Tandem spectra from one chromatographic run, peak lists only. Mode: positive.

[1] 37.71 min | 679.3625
  661.5504 100%
  619.3453 33%
  373.2989 27%
  662.6989 24%
  594.4637 23%
  623.3071 20%
  493.2015 19%
  670.0740 15%
  621.4236 15%
  340.1346 15%
  643.6092 13%
  416.2443 9%
  580.1180 9%
  507.5089 9%
  634.9830 8%
  593.4365 7%
  597.5861 7%
  266.9347 7%
  567.1258 6%
  253.0850 6%
  648.7943 6%
  578.6682 6%

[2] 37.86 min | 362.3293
  344.3895 100%
  345.3507 44%
  234.2478 32%
  303.0526 27%
  306.2765 22%
  305.1480 22%
  288.2737 21%
  236.2793 17%
  142.1421 17%
  155.1282 16%
  143.0646 14%
  333.2263 14%
  203.1901 13%
  275.2986 12%
  207.1218 11%
  192.1146 8%
  301.3708 8%
  307.2174 7%
  189.2086 7%
  181.0967 7%
  226.2260 7%
  243.1360 7%

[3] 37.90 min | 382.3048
  382.3051 100%
  284.3310 14%
  99.0439 2%
  364.3573 2%
  115.0763 1%
  324.3251 1%
  338.3435 1%

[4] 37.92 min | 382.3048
  284.2688 100%
  364.3538 69%
  365.3973 15%
  129.0697 8%
  340.4017 6%
  270.1943 6%
  341.1779 6%
  185.0638 6%
  297.0061 6%
  346.3371 6%
  338.3112 5%
  266.0906 5%
  322.3634 4%
  103.0151 4%
  278.9443 4%
  173.0972 3%
  290.3208 3%
  329.3626 3%
  110.1392 3%
  307.2473 3%
  99.9938 3%
  214.1410 2%

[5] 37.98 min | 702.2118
  445.0428 100%
  667.1010 94%
  371.0391 59%
  684.6821 47%
  355.1744 42%
  429.1882 38%
  685.5771 20%
  297.0866 19%
  519.1594 18%
  683.6913 15%
  657.8190 14%
  315.0538 13%
  280.9482 12%
  184.1339 11%
  364.2529 9%
  222.9855 9%
  644.7441 9%
  484.2015 7%
  651.1239 7%
  613.1579 7%
  624.5532 6%
  403.1328 6%

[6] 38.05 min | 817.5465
  632.3439 100%
  576.3018 82%
  688.4651 20%
  219.1289 9%
  630.8815 3%
  687.5044 2%

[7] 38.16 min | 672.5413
  560.4870 100%
  475.4582 44%
  612.6475 24%
  501.5114 8%
  655.6652 6%
  617.2870 5%
  500.5635 5%
  654.5758 4%
  613.6623 4%
  476.4194 4%
  363.4081 3%
  657.7256 2%
  586.6704 2%
  527.7700 2%
  587.4894 2%
  556.7575 2%

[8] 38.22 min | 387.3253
  201.1035 100%
  369.4479 16%
  219.2404 10%
  173.0878 10%
  370.3887 8%
  202.1617 5%
  329.2862 3%
  331.2621 3%
  205.2098 2%
  261.3270 2%
  283.9326 2%
  303.1958 2%
  368.7982 2%

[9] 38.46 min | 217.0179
  199.1987 100%
  173.0346 94%
  154.9561 70%
  157.0957 57%
  182.1024 12%
  111.1111 10%
  83.0805 10%
  97.0294 10%
  161.1594 10%
  175.9639 9%
  133.1246 9%
  129.1019 8%
  114.0409 6%
  174.0713 6%
  174.9846 4%
  121.1556 4%
  125.1324 3%
  148.1503 3%
  157.8548 3%

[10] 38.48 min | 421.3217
  403.3694 100%
  376.3702 75%
  277.1745 54%
  276.1438 52%
  128.0944 43%
  295.2628 34%
  127.0013 32%
  275.1469 25%
  404.4102 22%
  294.1721 18%
  129.0272 15%
  154.9899 11%
  355.4304 10%
  263.2608 9%
  361.4243 7%
  365.2993 7%
  114.1227 6%
  109.0775 6%
  377.3301 6%
  154.1507 6%
  336.0553 6%
  307.2180 5%

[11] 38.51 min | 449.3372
  393.0859 100%
  128.9534 64%
  337.0244 63%
  223.8911 30%
  241.7722 29%
  137.1324 28%
  193.7729 27%
  206.1873 26%
  396.3152 25%
  431.4057 24%
  289.2086 24%
  387.7246 24%
  114.1316 22%

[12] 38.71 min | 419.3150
  275.0451 100%
  126.9943 72%
  293.1432 42%
  84.9870 22%
  261.0774 13%
  289.0690 13%
  148.9463 13%
  141.0485 8%
  71.0695 8%
  113.0193 6%
  307.2510 3%
  279.0979 3%
  401.3920 3%
  167.0587 2%
  99.0829 2%

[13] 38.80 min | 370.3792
  352.3575 100%
  195.0360 78%
  116.9679 9%
  329.0071 8%
  310.9989 5%
  128.9538 5%
  300.3258 5%
  106.0867 4%
  353.0524 3%
  192.8976 3%
  342.3749 3%
  268.9472 3%
  367.7879 2%
  111.1166 2%
  219.9347 2%
  348.7373 2%
  268.0625 2%

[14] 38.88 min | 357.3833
  128.9534 100%
  206.9136 72%
  214.9068 63%
  287.0068 62%
  164.9038 50%
  329.2941 48%
  258.7842 47%
  90.9915 46%

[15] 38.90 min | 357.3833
  341.3061 100%
  299.2948 84%
  265.2234 77%
  231.1043 74%
  340.1931 64%
  245.2359 61%
  301.2323 61%
  269.1193 61%
  121.0690 57%
  141.1497 54%
  263.1570 48%
  294.3048 47%
  179.0145 47%
  313.3322 47%
  315.0496 40%
  298.1761 38%
  285.3434 37%
  161.0792 36%
  81.0895 36%
  203.0902 36%
  236.0754 34%
  163.0090 32%

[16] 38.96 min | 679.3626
  661.1014 100%
  661.9514 68%
  662.7244 64%
  621.7125 52%
  373.4253 50%
  619.5864 45%
  536.5023 38%
  647.6381 32%
  594.4922 29%
  313.3763 28%
  574.6799 22%
  337.1852 21%
  509.4789 19%
  595.4337 18%
  670.0674 18%
  670.9537 18%
  571.9329 18%
  553.7411 17%
  367.2122 16%
  632.8568 16%
  397.2400 15%
  505.4242 14%

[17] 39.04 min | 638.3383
  582.2458 100%
  526.1821 20%
  581.2425 13%
  525.1807 6%
  393.0877 4%
  273.7337 3%
  341.7405 2%
  92.8968 2%
  329.1329 2%
  90.9995 2%

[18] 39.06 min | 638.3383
  582.2619 100%
  581.3906 16%
  621.4824 11%
  620.4927 6%
  327.3376 4%
  526.0787 4%
  575.6525 4%
  629.8457 4%
  553.2549 3%
  583.5972 2%

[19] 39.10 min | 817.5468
  688.3781 100%
  632.5624 72%
  744.4374 55%
  576.4299 44%
  799.9896 36%
  800.6674 26%
  479.3333 23%
  773.9647 19%
  459.4128 18%
  732.3022 14%
  758.5706 13%
  686.5967 11%
  520.3788 10%
  759.7066 10%
  719.7650 9%
  457.2244 8%
  796.2111 8%
  801.3723 8%
  582.5104 8%
  450.2640 7%
  219.2107 7%
  618.6381 7%

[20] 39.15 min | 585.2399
  568.1337 100%
  211.0961 26%
  339.9852 17%
  566.5623 2%

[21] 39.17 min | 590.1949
  573.4958 100%
  572.6364 66%
  571.7114 51%
  554.5833 15%
  530.5319 14%
  544.5848 12%
  545.7706 11%
  546.4933 10%
  505.4649 9%
  164.9483 9%
  291.3333 8%
  394.1265 8%
  335.3613 8%
  535.9630 7%
  323.2226 7%
  555.7496 7%
  421.1747 6%
  502.3668 6%
  500.5202 6%
  346.0121 6%
  456.2858 6%
  199.1622 5%

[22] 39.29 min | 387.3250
  201.0647 100%
  369.2964 16%
  173.0071 11%
  331.2343 8%
  202.1158 7%
  219.1176 6%
  370.4113 5%
  327.2980 5%
  149.0424 3%
  313.2124 3%

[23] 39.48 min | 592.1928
  574.5501 100%
  573.4885 86%
  575.5141 41%
  447.3282 28%
  531.6146 26%
  518.6051 25%
  507.0044 23%
  532.4288 22%
  561.5074 17%
  504.4242 17%
  503.3786 15%
  542.1913 15%
  314.3484 15%
  529.6237 14%
  431.5104 13%
  360.2256 13%
  548.2365 13%
  479.3384 13%
  440.2397 11%
  297.2400 11%
  251.1581 10%
  477.4944 10%

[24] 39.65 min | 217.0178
  155.0774 100%
  199.1009 82%
  173.0457 75%
  157.0559 57%
  189.0513 28%
  111.0503 16%
  202.1827 13%
  157.9630 11%
  143.1304 8%
  200.1179 8%
  147.1066 5%
  55.0578 5%
  115.0085 5%
  159.1372 4%
  161.1941 4%

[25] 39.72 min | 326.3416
  251.0085 100%
  308.2530 83%
  309.1924 43%
  174.9193 18%
  284.3441 17%
  266.2411 16%
  290.2574 15%
  268.1056 13%
  281.1348 10%
  298.3528 10%
  285.0259 9%
  267.1170 9%
  270.2904 8%
  241.1150 6%
  242.2082 5%
  124.1481 5%
  212.2522 5%
  228.2159 5%
  224.1254 5%
  317.3343 5%
  201.1624 5%
  291.2379 4%

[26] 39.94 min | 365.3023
  347.2975 100%
  348.3728 48%
  330.3159 32%
  329.3981 15%
  307.2195 14%
  319.3863 12%
  323.2745 11%
  227.2318 11%
  123.0384 10%
  306.2883 8%
  305.2305 8%
  149.1425 7%
  109.1070 7%
  280.3067 7%
  249.2419 6%
  254.1796 6%
  269.2966 6%
  165.1600 6%
  95.0342 5%
  121.1369 5%
  295.3457 5%
  241.1862 5%

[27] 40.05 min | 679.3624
  661.3015 100%
  594.3869 27%
  649.1575 23%
  619.5466 21%
  670.1411 21%
  623.4778 20%
  575.4596 20%
  621.4910 18%
  361.8410 18%
  482.5210 17%
  597.2675 17%
  509.5559 15%
  643.6342 14%
  589.5066 12%
  662.3765 12%
  563.1753 11%
  517.1725 10%
  536.4907 10%
  373.3066 10%
  413.0597 10%
  644.7542 10%
  515.2552 9%

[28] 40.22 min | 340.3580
  284.3410 100%
  268.2689 50%
  267.3290 11%
  266.2798 11%
  280.2328 11%
  139.1101 11%
  81.0799 7%
  324.9856 6%
  250.2195 6%
  265.3102 5%
  123.1373 4%
  97.0957 4%
  251.3133 4%
  138.1359 4%
  305.3531 4%
  137.0681 4%
  187.1974 4%
  168.1597 4%
  152.0972 3%
  150.8242 3%
  197.2040 3%
  222.1360 3%

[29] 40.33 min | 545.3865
  527.3948 100%
  528.3701 42%
  485.4244 24%
  487.2678 11%
  500.7506 10%
  537.2206 8%
  316.2447 8%
  251.2297 7%
  357.3610 7%
  439.4476 6%
  517.9046 6%
  489.4350 6%
  459.4250 6%
  172.1749 6%
  435.1712 6%
  509.5368 5%
  367.3603 5%
  514.4521 5%
  407.4465 5%
  306.3354 5%
  330.1887 5%
  457.3751 5%

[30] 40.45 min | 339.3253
  339.3235 100%
  285.2787 71%
  95.0852 66%
  109.1010 48%
  267.2682 45%
  97.1009 38%
  123.1168 31%
  111.1167 24%
  137.1324 18%
  249.2578 10%
  151.1480 8%
  125.1325 5%
  247.2425 5%
  149.1324 4%
  135.1167 4%
  165.1637 4%
  265.2523 4%
  163.1481 4%
  322.3182 3%
  139.1118 3%
  179.1792 3%
  153.1270 3%

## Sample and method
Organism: Homo sapiens
MS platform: LTQ Orbitrap Velos
Method: lipidomics, positive mode
Material: Calu-3 2B4 cells
Treatment: MERS-CoV delta4b mutant infection
Time: 18 hours
Title: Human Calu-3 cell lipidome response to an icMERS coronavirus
